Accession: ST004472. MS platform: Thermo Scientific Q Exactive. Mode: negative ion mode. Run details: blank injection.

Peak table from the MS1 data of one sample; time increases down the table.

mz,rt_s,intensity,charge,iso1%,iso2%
435.987,453,5.4e4,-,-,-
805.331,453,5.3e4,-,-,-
904.756,453,4.7e4,-,-,-
551.659,453,4.3e4,-,-,-
491.487,453,4.4e5,-,-,-
837.339,453,3.0e5,-,-,-
553.990,453,2.7e5,-,-,-
731.333,453,1.8e5,-,-,-
871.341,453,1.4e5,-,-,-
800.672,453,1.4e5,-,-,-
786.998,453,1.3e5,-,-,-
691.338,453,1.2e5,-,-,-
943.511,453,8.5e4,-,-,-
699.325,453,6.8e4,-,-,-
785.335,453,5.2e4,-,-,-
746.337,453,4.9e4,-,-,-
110.899,453,3.8e4,-,-,-
551.993,453,4.0e5,-,-,-
276.479,453,3.4e5,-,-,-
131.035,453,1.4e5,-,-,-
695.665,453,1.4e5,-,-,-
486.495,453,1.3e5,-,-,-
278.476,453,1.3e5,-,-,-
875.337,453,1.1e5,-,-,-
534.990,453,1.0e5,-,-,-
748.334,453,9.4e4,-,-,-
516.324,453,7.1e4,-,-,-
838.751,453,7.1e4,-,-,-
917.508,453,7.0e4,-,-,-
693.001,453,6.1e4,-,-,-
370.998,453,5.9e4,-,-,-
600.489,453,4.7e4,-,-,-
444.655,454,4.2e5,-,-,-
516.990,454,3.4e5,3,112,-
697.329,454,3.1e5,-,-,-
513.995,454,2.9e5,-,-,-
640.332,454,2.1e5,-,-,-
642.329,454,1.6e5,-,-,-
568.995,454,1.6e5,-,-,-
803.335,454,1.4e5,-,-,-
698.660,454,1.2e5,-,-,-
644.325,454,8.5e4,-,-,-
747.003,454,8.3e4,-,-,-
890.508,454,7.5e4,-,-,-
590.656,454,7.2e4,-,-,-
445.321,454,4.2e5,-,-,-
277.478,454,2.3e5,-,-,-
839.003,454,2.2e5,3,106,-
606.992,454,1.7e5,-,-,-
657.999,454,1.6e5,-,-,-
874.005,454,1.5e5,-,-,-
944.675,454,1.3e5,-,-,-
643.660,454,1.2e5,-,-,-
926.342,454,1.1e5,-,-,-
607.658,454,9.9e4,-,-,-
838.336,454,9.4e4,-,-,-
925.011,454,8.0e4,-,-,-
876.003,454,7.5e4,-,-,-
463.487,454,6.8e4,-,-,-
918.507,454,6.8e4,-,-,-
932.258,454,6.0e4,-,-,-
978.014,454,5.3e4,-,-,-
946.671,454,5.2e4,-,-,-
798.675,454,4.7e4,-,-,-
730.002,454,2.2e5,-,-,-
694.999,454,1.3e5,-,-,-
194.976,454,9.3e4,-,-,-
608.325,454,7.9e4,-,-,-
945.508,454,6.7e4,-,-,-
465.484,454,5.8e4,-,-,-
495.661,455,9.8e4,-,-,-
606.327,455,1.5e5,-,-,-
532.993,455,7.5e4,-,-,-
728.670,455,1.5e5,-,-,-
430.316,455,1.2e5,-,-,-
835.508,455,1.1e5,-,-,-
781.008,455,1.0e5,1,61,-
927.673,455,9.1e4,-,-,-
730.500,455,5.9e4,-,-,-
342.499,455,5.3e4,-,-,-
893.504,455,5.1e4,-,-,-
118.051,455,5.0e4,-,-,-
197.882,455,4.1e4,-,-,-
483.984,456,8.6e4,-,-,-
944.510,456,8.5e4,-,-,-
837.751,456,5.5e4,2,82,-
425.656,456,2.1e5,-,-,-
496.327,456,2.0e5,-,-,-
412.981,456,1.8e5,-,-,-
333.477,456,1.7e5,-,-,-
599.491,456,1.0e5,-,-,-
945.342,456,8.9e4,-,-,-
674.335,456,6.5e4,-,-,-
112.914,456,6.4e4,-,-,-
159.066,456,5.2e4,-,-,-
164.012,456,4.3e4,-,-,-
553.324,456,3.1e5,-,-,-
447.318,456,2.3e5,-,-,-
588.659,456,1.9e5,-,-,-
178.949,456,1.7e5,-,-,-
